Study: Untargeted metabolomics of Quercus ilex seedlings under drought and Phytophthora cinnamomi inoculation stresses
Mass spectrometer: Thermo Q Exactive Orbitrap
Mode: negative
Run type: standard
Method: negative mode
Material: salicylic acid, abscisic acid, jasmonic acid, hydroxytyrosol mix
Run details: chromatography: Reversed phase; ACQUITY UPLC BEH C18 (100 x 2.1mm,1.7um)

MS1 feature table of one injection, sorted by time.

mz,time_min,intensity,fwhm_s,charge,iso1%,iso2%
96.9760,14.16,1.3e5,23,-,-,-
178.8840,14.16,7.6e4,16,-,-,-
252.9046,14.20,1.2e5,50,-,-,-
411.8327,14.20,1.1e5,5,-,-,-
286.9085,14.20,7.8e4,15,-,-,-
159.9649,14.22,8.3e4,16,-,-,-
113.5544,14.23,5.5e5,6,-,-,-
112.4206,14.23,5.5e5,4,-,-,-
97.4225,14.23,1.6e5,14,-,-,-
339.8683,14.23,8.7e4,11,-,-,-
154.9187,14.23,7.9e4,15,-,-,-
356.8311,14.26,1.0e5,19,-,-,-
98.9737,14.27,8.6e5,25,-,-,-
75.0086,14.28,6.6e5,70,-,-,-
96.9661,14.30,6.3e5,24,-,-,-
97.0009,14.31,8.8e4,13,-,-,-
309.8558,14.31,7.9e4,23,-,-,-
102.9333,14.32,8.8e4,6,-,-,-
188.8659,14.32,8.7e4,46,-,-,-
240.9031,14.34,8.2e4,21,-,-,-
144.0451,14.34,7.7e4,6,-,-,-
113.0121,14.35,1.2e5,12,-,-,-
168.9459,14.35,1.0e5,25,-,-,-
189.8887,14.35,8.6e4,7,-,-,-
136.9173,14.35,8.1e4,17,-,-,-
113.5550,14.38,6.4e5,4,-,-,-
96.5205,14.38,2.0e5,4,-,-,-
97.4213,14.38,1.9e5,3,-,-,-
194.9555,14.38,1.0e5,10,-,-,-
334.9106,14.38,8.6e4,22,-,-,-
163.0034,14.38,7.8e4,18,-,-,-
153.8684,14.39,1.2e5,33,-,-,-
194.0667,14.42,8.0e4,15,-,-,-
113.0242,14.45,3.6e5,17,-,-,-
208.9307,14.45,1.2e5,28,-,-,-
250.9153,14.45,9.6e4,25,-,-,-
106.9437,14.45,7.8e4,34,-,-,-
113.5575,14.46,1.6e5,22,-,-,-
91.4604,14.46,1.0e5,15,-,-,-
475.7487,14.46,7.7e4,6,-,-,-
365.8837,14.46,7.7e4,13,-,-,-
306.8973,14.47,8.6e4,26,-,-,-
100.9334,14.51,9.6e5,53,-,-,-
102.9334,14.53,8.3e4,12,-,-,-
286.9083,14.53,8.1e4,11,-,-,-
112.4195,14.54,4.8e5,4,-,-,-
113.5548,14.54,4.6e5,4,-,-,-
428.8468,14.54,9.0e4,10,-,-,-
265.1474,14.56,1.0e5,9,-,-,-
342.8241,14.56,8.6e4,9,-,-,-
89.0243,14.57,9.9e5,22,-,-,-
242.8928,14.60,1.5e5,25,-,-,-
112.4210,14.61,4.8e5,7,-,-,-
113.5556,14.61,4.7e5,3,-,-,-
91.4598,14.61,1.2e5,11,-,-,-
102.9333,14.67,1.3e5,11,-,-,-
116.9327,14.69,8.3e4,6,-,-,-
112.4159,14.71,9.2e4,14,-,-,-
512.7383,14.71,8.6e4,8,-,-,-
98.9737,14.72,7.2e5,7,-,-,-
281.8841,14.73,7.7e4,35,-,-,-
113.5543,14.75,4.0e5,6,-,-,-
112.4209,14.79,3.9e5,11,-,-,-
96.9663,14.80,5.4e5,23,-,-,-
102.9330,14.80,9.1e4,9,-,-,-
98.9737,14.81,7.1e5,11,-,-,-
112.4189,14.84,3.6e5,4,-,-,-
242.8938,14.85,1.4e5,22,-,-,-
89.0243,14.87,9.6e5,8,-,-,-
113.5527,14.91,2.6e5,7,-,-,-
113.5544,14.92,4.9e5,4,-,-,-
